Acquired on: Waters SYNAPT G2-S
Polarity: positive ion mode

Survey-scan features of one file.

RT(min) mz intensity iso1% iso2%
13.59 210.185 6.9e2 - -
13.59 337.172 5.1e2 - -
13.59 222.171 4.5e2 - -
13.59 451.360 4.5e2 - -
13.59 380.294 3.9e2 - -
13.59 151.097 3.4e2 - -
13.59 353.221 3.2e2 - -
13.67 634.322 3.6e2 - -
13.81 263.081 3.7e2 - -
13.81 105.954 3.3e2 - -
13.87 399.358 5.8e2 - -
13.87 439.194 5.5e2 - -
13.93 307.199 6.1e2 - -
13.93 158.951 4.3e2 - -
13.93 251.178 4.1e2 - -
13.93 311.294 3.7e2 - -
13.93 181.159 3.7e2 - -
13.93 325.209 3.6e2 - -
14.01 239.148 5.7e2 - -
14.01 475.150 5.6e2 - -
14.01 600.468 5.2e2 - -
14.01 613.174 4.8e2 - -
14.01 564.359 4.6e2 - -
14.01 608.391 4.4e2 - -
14.01 326.965 4.1e2 - -
14.01 179.118 3.9e2 - -
14.06 465.343 7.0e2 - -
14.06 228.089 6.4e2 - -
14.06 840.481 6.1e2 - -
14.06 416.036 3.8e2 - -
14.06 112.896 3.7e2 - -
14.06 441.320 3.3e2 - -
14.14 459.279 5.2e2 - -
14.14 256.262 4.2e2 - -
14.14 446.130 4.0e2 - -
14.14 292.189 4.0e2 - -
14.14 430.387 3.6e2 - -
14.20 688.206 6.1e2 - -
14.20 248.161 4.6e2 - -
14.20 208.133 3.8e2 - -
14.28 843.121 5.3e2 - -
14.28 652.405 4.8e2 - -
14.28 327.194 4.6e2 - -
14.28 273.166 4.5e2 - -
14.28 328.209 4.0e2 - -
14.28 207.150 3.9e2 - -
14.28 483.218 3.8e2 - -
14.28 309.165 3.5e2 - -
14.34 212.851 5.1e2 - -
14.34 689.194 4.6e2 - -
14.34 344.297 4.0e2 - -
14.40 153.091 5.0e2 - -
14.40 752.237 4.3e2 - -
14.40 297.021 3.9e2 - -
14.40 388.254 3.5e2 - -
14.40 190.143 3.4e2 - -
14.48 259.282 5.8e2 - -
14.48 170.118 4.0e2 - -
14.54 192.123 4.4e2 - -
14.54 331.207 4.3e2 - -
14.54 187.144 3.7e2 - -
14.54 834.767 3.6e2 - -
14.62 295.186 5.9e2 - -
14.62 550.339 5.7e2 - -
14.62 261.131 4.8e2 - -
14.62 665.457 4.4e2 - -
14.68 775.563 6.3e2 - -
14.68 779.703 5.9e2 - -
14.68 475.150 5.5e2 - -
14.76 252.195 6.8e2 - -
14.76 459.283 6.2e2 - -
14.76 199.180 5.8e2 - -
14.76 212.200 4.4e2 - -
14.76 271.203 3.6e2 - -
14.76 281.101 3.1e2 - -
14.82 415.252 6.5e2 - -
14.82 546.272 4.5e2 - -
14.82 462.287 4.0e2 - -
14.87 423.221 5.7e2 - -
14.87 507.317 3.3e2 - -
14.95 564.357 4.8e2 - -
14.95 238.180 4.3e2 - -
14.95 225.143 4.1e2 - -
14.95 638.392 4.1e2 - -
15.01 466.300 6.8e2 - -
15.01 203.151 6.0e2 - -
15.01 281.186 5.9e2 - -
15.01 309.185 5.4e2 - -
15.01 723.660 4.7e2 - -
15.01 664.441 3.6e2 - -
15.01 225.159 3.5e2 - -
15.09 540.442 4.6e2 - -
15.09 313.185 4.0e2 - -
15.09 551.325 4.0e2 - -
15.09 277.192 3.3e2 - -
15.15 745.558 4.8e2 - -
15.15 413.266 4.8e2 - -
15.15 696.436 4.6e2 - -
15.15 225.196 4.5e2 - -
15.15 156.962 3.8e2 - -
